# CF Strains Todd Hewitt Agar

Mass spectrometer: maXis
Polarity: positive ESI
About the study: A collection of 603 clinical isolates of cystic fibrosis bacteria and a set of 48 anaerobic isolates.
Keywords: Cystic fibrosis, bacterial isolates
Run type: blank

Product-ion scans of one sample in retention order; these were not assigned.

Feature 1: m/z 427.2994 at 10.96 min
90.9772	216
134.9980	113
162.9987	128
197.0843	126
226.9490	145
256.9857	144
293.0692	124
300.7971	132
315.1202	134
371.1544	151
387.2952	122
409.3847	113
425.2865	239
427.3040	999

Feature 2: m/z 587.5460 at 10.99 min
80.9654	122
155.1491	118
175.1299	127
184.8935	120
241.1538	140
257.1677	122
310.3185	120
333.1789	138
409.7592	133
487.3159	173
513.3780	133
584.4066	144
584.4708	118
587.5470	999

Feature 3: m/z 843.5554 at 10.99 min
87.0453	190
186.1214	178
200.1183	414
203.1270	234
229.1393	342
233.1790	288
243.1739	159
258.1676	201
287.2048	161
400.2339	161
822.5079	175
841.0719	262
841.5690	320
843.5529	999

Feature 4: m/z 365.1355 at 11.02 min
149.0231	660
166.1639	951
168.1068	967
183.1807	660
184.1754	919
184.8827	951
237.1117	999
281.1563	774
284.2917	709
312.1039	838
324.3247	725
337.1827	870
349.3221	822
363.3215	951

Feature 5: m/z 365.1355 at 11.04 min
90.9791	999
162.0510	526
184.1644	513
198.9756	554
210.2522	513
226.9466	702
238.1686	432
324.3303	621
337.1567	783
363.1506	661
363.1809	756
363.2832	770
363.3211	756

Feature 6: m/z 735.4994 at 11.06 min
107.9734	80
237.0756	109
239.0917	400
240.0964	161
257.1015	152
468.2007	104
592.5413	126
675.4821	99
676.4842	92
731.5194	138
732.5314	112
733.4915	326
733.9899	84
735.4955	999

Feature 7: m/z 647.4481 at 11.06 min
136.1138	79
286.1438	106
304.1520	83
322.1615	101
341.2062	75
350.1580	129
351.1592	84
406.2195	93
434.2821	77
455.3300	79
491.3527	76
536.3641	109
645.5057	105
647.4448	999

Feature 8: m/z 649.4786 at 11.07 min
193.0544	159
211.0589	352
229.0688	273
286.1418	344
304.1520	121
322.1631	219
350.1605	135
378.2248	199
434.2897	191
462.2860	193
490.3473	137
535.3176	249
647.4482	999
647.5339	109

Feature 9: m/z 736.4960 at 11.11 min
117.0930	250
218.9238	301
239.0893	742
258.1056	384
306.1858	271
392.2797	326
591.5355	264
592.5263	547
733.4848	337
733.5265	612
733.5792	362
733.9809	579
734.5112	308
736.5059	999

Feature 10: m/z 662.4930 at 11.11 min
135.0281	112
135.1228	116
177.0529	152
216.9341	129
336.1753	116
337.1621	180
355.9882	125
420.3115	290
467.2026	148
550.3734	377
551.3715	142
590.0538	118
644.9829	133
662.4957	999

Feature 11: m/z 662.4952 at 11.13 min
50.9264	111
87.0445	119
166.1074	106
233.1943	118
273.1737	121
311.9526	119
373.1324	103
420.3069	113
421.3016	103
438.2432	133
550.3670	194
552.3239	99
601.4411	141
662.4915	999

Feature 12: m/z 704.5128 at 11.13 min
117.0916	165
123.1178	165
133.0868	165
215.1432	181
255.1538	169
257.1710	181
276.8429	172
328.7488	167
358.8299	167
487.3184	193
527.8382	162
563.5002	999
564.5033	329
701.5020	303
